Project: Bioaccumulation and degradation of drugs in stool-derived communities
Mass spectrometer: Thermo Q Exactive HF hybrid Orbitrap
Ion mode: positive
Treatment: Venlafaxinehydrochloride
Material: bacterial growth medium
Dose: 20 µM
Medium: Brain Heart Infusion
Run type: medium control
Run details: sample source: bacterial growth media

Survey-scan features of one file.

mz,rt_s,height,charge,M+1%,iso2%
343.1726,170,1.5e6,-,-,-
162.0761,170,1.4e6,-,-,-
149.0576,170,1.4e6,-,-,-
189.0870,170,1.3e6,-,-,-
402.2711,170,1.3e6,-,-,-
289.1507,170,1.2e6,-,-,-
371.2400,170,9.0e5,-,-,-
377.2216,170,8.7e5,-,-,-
186.1236,170,7.7e5,-,-,-
599.8567,170,7.2e5,-,-,-
432.2087,170,6.7e5,-,-,-
422.2397,170,5.9e5,-,-,-
232.1192,170,5.5e5,-,-,-
610.3323,170,5.3e5,-,-,-
114.0664,170,4.4e5,-,-,-
329.1937,170,4.1e5,-,-,-
273.1576,170,3.5e5,-,-,-
126.0550,170,3.5e5,-,-,-
159.0764,170,4.8e6,-,-,-
203.1391,170,4.2e6,1,11,-
238.1550,170,3.5e6,-,-,-
301.1506,170,3.1e6,-,-,-
566.2935,170,2.9e6,1,29,-
364.1535,170,1.8e6,-,-,-
373.2558,170,1.4e6,-,-,-
379.2087,170,1.4e6,-,-,-
359.1923,170,1.2e6,-,-,-
419.1772,170,1.0e6,-,-,-
218.1863,170,9.6e5,-,-,-
178.0903,170,9.3e5,-,-,-
354.2136,170,9.0e5,-,-,-
365.2184,170,8.9e5,-,-,-
388.2188,170,8.0e5,-,-,-
228.1706,170,6.6e5,-,-,-
113.0712,170,5.9e5,-,-,-
254.1500,170,5.3e5,-,-,-
483.2561,170,5.2e5,-,-,-
144.1019,170,3.8e5,-,-,-
326.1823,170,4.3e6,1,13,-
204.0979,170,2.6e6,-,-,-
458.2241,170,2.2e6,1,18,21
131.1292,170,1.8e6,-,-,-
415.1935,170,1.7e6,-,-,-
212.1394,170,1.7e6,-,-,-
447.2274,170,1.6e6,-,-,-
198.0526,170,1.5e6,-,-,-
408.2343,170,1.2e6,-,-,-
649.8640,170,8.3e5,-,-,-
264.1688,170,6.1e5,-,-,-
272.1969,170,5.4e5,-,-,-
99.3034,170,5.1e5,-,-,-
690.3312,170,4.8e5,-,-,-
360.2240,170,4.2e5,-,-,-
99.3054,170,3.7e5,-,-,-
182.9851,170,3.6e5,-,-,-
404.2314,170,3.5e5,-,-,-
84.0448,171,4.7e6,-,-,-
552.2302,171,4.5e6,1,29,-
170.0924,171,3.7e6,-,-,-
454.3024,171,2.9e6,1,28,-
274.2124,171,2.8e6,-,-,-
282.1183,171,2.7e6,1,13,-
713.4192,171,2.2e6,1,40,-
227.6548,171,1.9e6,-,-,-
343.2341,171,1.5e6,-,-,-
511.2505,171,1.5e6,1,17,-
211.1077,171,1.4e6,-,-,-
374.2035,171,8.6e5,-,-,-
164.1289,171,7.6e5,-,-,-
533.2665,171,7.0e5,-,-,-
434.2242,171,5.1e5,-,-,-
272.1240,171,4.5e5,-,-,-
476.2356,171,3.8e5,-,-,-
451.2300,171,3.5e5,-,-,-
334.1609,171,3.9e6,1,16,-
290.1346,171,3.4e6,1,14,-
644.3073,171,3.2e6,1,36,9
341.2183,171,2.5e6,1,24,-
723.3649,171,1.9e6,3,138,-
315.1661,171,1.7e6,-,-,-
213.1710,171,1.6e6,-,-,-
502.2985,171,1.3e6,-,-,-
319.1499,171,1.1e6,-,-,-
519.2926,171,1.0e6,-,-,-
428.2143,171,8.4e5,-,-,-
385.2192,171,6.5e5,-,-,-
157.1336,171,6.2e5,-,-,-
131.3327,171,6.1e5,-,-,-
137.6099,171,5.4e5,-,-,-
131.3357,171,4.9e5,-,-,-
395.7448,171,3.4e5,-,-,-
252.1078,172,3.4e6,-,-,-
463.2036,172,2.2e6,1,23,29
234.0972,172,1.9e6,1,12,-
387.1873,172,1.8e6,-,-,-
348.0705,172,1.6e6,-,-,-
443.2177,172,1.4e6,2,61,-
278.1348,172,1.3e6,-,-,-
450.2572,172,1.2e6,-,-,-
351.2028,172,1.1e6,-,-,-
288.2279,172,1.0e6,-,-,-
358.1720,172,8.4e5,-,-,-
287.1172,172,8.2e5,-,-,-
679.6840,172,8.0e5,3,120,-
214.6343,172,7.9e5,-,-,-
251.6528,172,6.1e5,-,-,-
372.1878,172,5.6e5,-,-,-
507.2694,172,5.2e5,-,-,-
432.2820,172,5.1e5,-,-,-
268.1656,172,4.6e5,-,-,-
332.1458,172,4.5e5,-,-,-
103.1232,172,4.5e5,-,-,-
669.3567,172,4.4e5,-,-,-
452.2502,172,3.4e5,-,-,-
416.2140,172,3.2e6,-,-,-
600.2987,172,2.6e6,1,30,-
661.3309,172,2.6e6,3,115,-
428.2617,172,2.5e6,1,23,-
442.7476,172,1.8e6,2,72,-
365.1054,172,1.3e6,-,-,-
198.0874,172,1.1e6,-,-,-
559.2721,172,9.7e5,-,-,-
381.2133,172,8.6e5,-,-,-
318.1297,172,8.3e5,-,-,-
403.1821,172,8.1e5,-,-,-
409.2200,172,7.6e5,-,-,-
174.1601,172,7.3e5,-,-,-
596.3769,172,6.4e5,-,-,-
325.1128,172,6.0e5,-,-,-
488.2828,172,5.5e5,-,-,-
326.1449,172,5.4e5,-,-,-
373.1832,172,5.0e5,-,-,-
529.3344,172,4.8e5,-,-,-
303.1744,172,4.0e5,-,-,-
514.2980,172,3.6e5,-,-,-
206.1520,172,4.5e6,2,27,-
405.1980,172,3.5e6,1,16,-
414.2712,172,3.2e6,1,24,-
418.2660,172,1.7e6,1,24,-
398.2034,172,1.4e6,-,-,-
724.3149,172,1.1e6,1,44,-
267.1010,172,9.5e5,-,-,-
485.2351,172,8.4e5,-,-,-
300.1664,172,6.3e5,-,-,-
421.1926,172,5.5e5,-,-,-
422.7354,172,5.4e5,-,-,-
352.7265,172,5.0e5,-,-,-
349.1902,172,4.5e5,-,-,-
514.8160,172,3.7e5,-,-,-
375.2235,173,3.2e6,-,-,-
375.2353,173,2.8e6,1,16,-
443.7427,173,2.5e6,2,54,-
373.2446,173,2.4e6,-,-,-
294.1673,173,2.2e6,-,-,-
187.1259,173,1.6e6,-,-,-
400.2553,173,1.6e6,-,-,-
444.2815,173,1.3e6,-,-,-
111.5591,173,1.2e6,-,-,-
435.2083,173,1.1e6,-,-,-
384.1879,173,1.0e6,-,-,-
147.5873,173,9.0e5,-,-,-
111.5616,173,8.1e5,-,-,-
626.3870,173,6.3e5,-,-,-
325.0431,173,5.7e5,-,-,-
499.2986,173,4.4e5,-,-,-
224.6229,173,4.3e5,-,-,-
357.2496,173,4.6e6,1,18,-
369.2497,173,4.5e6,1,19,-
549.3034,173,4.0e6,1,29,-
179.1285,173,4.0e6,2,19,-
185.1285,173,3.7e6,2,20,-
360.6873,173,2.3e6,2,41,-
402.2460,173,2.2e6,1,23,-
422.2501,173,2.2e6,1,22,-
416.2616,173,1.4e6,-,-,-
383.2038,173,1.3e6,-,-,-
425.7247,173,9.8e5,-,-,-
521.2764,173,8.5e5,2,50,-
764.3631,173,6.7e5,-,-,-
318.6770,173,6.6e5,-,-,-
250.1656,173,6.5e5,-,-,-
548.2935,173,6.3e5,-,-,-
61.5446,173,6.0e5,-,-,-
68.5461,173,6.0e5,-,-,-
224.1393,173,5.7e5,-,-,-
275.1842,173,5.5e5,-,-,-
257.1608,173,5.5e5,-,-,-
295.0959,173,5.4e5,-,-,-
61.5456,173,5.1e5,-,-,-
318.2027,173,5.0e5,-,-,-
313.6974,173,4.8e5,-,-,-
547.2904,173,4.7e5,-,-,-
612.3719,173,4.6e5,-,-,-
608.2962,173,4.3e5,-,-,-
68.5472,173,4.1e5,-,-,-
486.2916,173,3.8e5,-,-,-
205.0819,174,4.7e6,1,7,-
679.3524,174,4.4e6,1,41,-
338.1822,174,4.0e6,1,21,-
331.2088,174,3.8e6,1,11,-
